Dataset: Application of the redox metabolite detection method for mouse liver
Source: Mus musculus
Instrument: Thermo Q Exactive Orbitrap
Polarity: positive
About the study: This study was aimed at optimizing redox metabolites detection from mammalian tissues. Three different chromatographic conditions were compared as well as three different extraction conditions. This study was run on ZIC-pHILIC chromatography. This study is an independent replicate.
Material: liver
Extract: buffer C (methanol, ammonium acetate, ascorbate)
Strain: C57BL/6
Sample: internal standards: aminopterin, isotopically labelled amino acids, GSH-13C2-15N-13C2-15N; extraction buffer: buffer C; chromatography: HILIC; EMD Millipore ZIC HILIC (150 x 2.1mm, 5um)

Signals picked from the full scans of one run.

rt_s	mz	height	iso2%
54	136.112	2.5e4	-
57	926.814	3.7e4	-
57	422.337	3.1e4	-
57	127.075	2.8e4	-
57	288.253	2.5e4	-
58	150.027	3.8e4	-
58	293.196	2.2e4	-
60	75.103	5.3e4	-
60	118.068	3.5e4	-
60	417.040	3.4e4	-
60	738.659	3.3e4	-
60	225.196	3.2e4	-
60	767.693	3.0e4	-
60	860.767	3.0e4	-
60	344.892	2.8e4	-
60	151.012	2.6e4	-
61	357.282	3.3e4	-
61	89.107	3.0e4	-
61	235.180	2.9e4	-
61	189.148	2.9e4	-
61	483.408	2.3e4	-
61	136.076	2.3e4	-
63	164.067	3.3e4	-
63	626.534	2.7e4	-
63	741.678	2.5e4	-
63	320.316	2.5e4	-
64	337.143	3.3e4	-
66	123.117	3.1e4	-
67	237.169	3.7e4	-
69	450.369	3.2e4	-
69	185.154	3.2e4	-
69	638.570	2.7e4	-
69	392.167	2.7e4	-
69	135.080	2.5e4	-
70	273.253	3.6e4	-
70	249.206	2.2e4	-
72	185.117	3.3e4	-
72	131.118	2.2e4	-
73	685.615	3.5e4	-
73	118.065	3.3e4	-
73	155.118	2.6e4	-
75	428.337	3.9e4	-
75	180.159	3.5e4	-
75	143.107	3.1e4	-
75	128.071	3.0e4	-
75	125.096	2.9e4	-
75	287.221	2.7e4	-
75	74.104	2.6e4	-
75	332.999	2.5e4	-
75	109.101	2.4e4	-
76	154.086	2.2e4	-
78	168.946	4.5e4	-
78	252.159	2.6e4	-
78	222.206	2.5e4	-
78	280.162	2.5e4	-
79	146.926	3.2e4	-
79	847.755	3.0e4	-
79	322.910	2.9e4	-
79	197.154	2.9e4	-
79	188.129	2.7e4	-
79	125.107	2.7e4	-
81	339.311	6.0e4	-
81	654.566	4.8e4	-
81	121.040	3.3e4	-
81	162.149	2.3e4	-
82	117.102	4.4e4	-
82	274.910	3.8e4	-
82	290.884	3.5e4	-
82	146.165	3.3e4	-
82	527.434	3.0e4	-
82	417.376	2.8e4	-
82	888.799	2.6e4	-
82	122.096	2.5e4	-
82	470.420	2.4e4	-
85	358.980	3.2e4	-
85	198.113	2.8e4	-
85	116.071	2.7e4	-
85	126.091	2.2e4	-
87	471.105	3.4e4	-
87	521.439	2.8e4	-
87	483.408	2.7e4	-
87	278.269	2.7e4	-
87	96.044	2.6e4	-
87	333.300	2.5e4	-
87	741.678	2.3e4	-
88	308.279	3.3e4	-
88	612.181	3.1e4	-
88	340.268	2.4e4	-
90	174.992	3.6e4	-
90	74.060	3.1e4	-
90	445.333	2.7e4	-
90	404.236	2.3e4	-
91	306.300	3.9e4	-
91	247.227	3.0e4	-
91	81.045	2.9e4	-
91	136.076	2.4e4	-
91	161.092	2.3e4	-
93	214.091	5.6e4	-
93	184.920	2.7e4	-
93	317.149	2.6e4	-
93	384.310	2.3e4	-
94	364.136	3.3e4	-
94	179.997	2.9e4	-
94	118.068	2.9e4	-
94	294.264	2.7e4	-
96	339.264	1.0e5	-
96	74.080	5.2e4	-
96	346.310	2.6e4	-
96	109.101	2.3e4	-
97	74.099	1.5e5	-
97	74.100	6.1e4	-
97	376.060	2.6e4	-
99	289.273	3.4e4	-
102	74.098	2.1e5	-
103	864.573	2.2e5	-
103	792.577	2.1e5	-
103	74.099	1.7e5	-
103	862.556	1.1e5	-
103	387.289	8.8e4	-
105	625.518	2.5e5	-
105	601.519	2.4e5	-
105	859.531	2.3e5	-
105	638.570	1.9e5	-
105	662.570	1.8e5	-
105	834.526	1.8e5	-
105	361.273	1.6e5	-
105	686.570	1.5e5	-
105	623.502	1.2e5	-
105	821.531	1.1e5	-
105	311.257	1.1e5	-
105	517.388	6.4e4	-
106	603.534	1.4e5	-
108	878.569	2.3e5	-
108	608.524	2.2e5	-
108	84.946	2.1e5	-
108	852.553	1.6e5	-
108	84.945	1.6e5	-
108	604.496	1.5e5	-
108	538.519	1.4e5	-
109	610.183	1.8e5	-
109	92.731	1.6e5	-
109	92.283	1.3e5	-
109	628.192	1.2e5	-
109	724.526	1.1e5	-
109	85.057	1.0e5	-
109	489.357	1.0e5	-
109	223.063	9.9e4	-
109	85.394	7.6e4	-
111	87.173	2.8e5	-
111	92.733	2.7e5	-
111	89.953	2.6e5	-
111	860.613	2.5e5	-
111	92.507	2.5e5	-
111	858.598	2.4e5	-
111	714.505	2.4e5	-
111	807.492	2.3e5	-
111	90.178	2.3e5	-
111	84.172	2.0e5	-
111	89.952	1.9e5	-
111	752.519	1.7e5	-
111	822.561	1.5e5	-
111	84.171	1.4e5	-
111	89.394	1.4e5	-
111	201.641	1.4e5	-
111	92.620	1.4e5	-
111	92.844	1.4e5	-
111	84.732	1.2e5	-
111	92.843	1.2e5	-
111	92.285	1.2e5	-
111	570.457	1.2e5	-
111	87.397	1.2e5	-
111	74.094	1.0e5	-
111	91.770	8.0e4	-
112	81.393	1.9e5	-
112	189.641	1.7e5	-
112	195.641	1.2e5	-
112	90.288	8.6e4	-
114	818.604	1.9e5	-
114	537.166	1.7e5	-
114	802.536	1.6e5	-
114	766.572	1.4e5	-
114	89.393	1.4e5	-
114	81.504	1.2e5	-
114	380.337	1.1e5	-
114	84.730	1.1e5	-
115	706.537	2.8e5	-
115	759.629	2.5e5	-
115	87.509	2.4e5	-
115	86.953	2.2e5	-
115	81.394	2.2e5	-
115	769.590	2.1e5	-
115	746.604	1.9e5	-
115	90.176	1.8e5	-
115	650.437	1.7e5	-
115	92.619	1.3e5	-
115	282.279	1.2e5	-
115	720.552	1.2e5	-
115	438.378	1.1e5	-
115	81.506	1.1e5	-
115	90.290	9.2e4	-
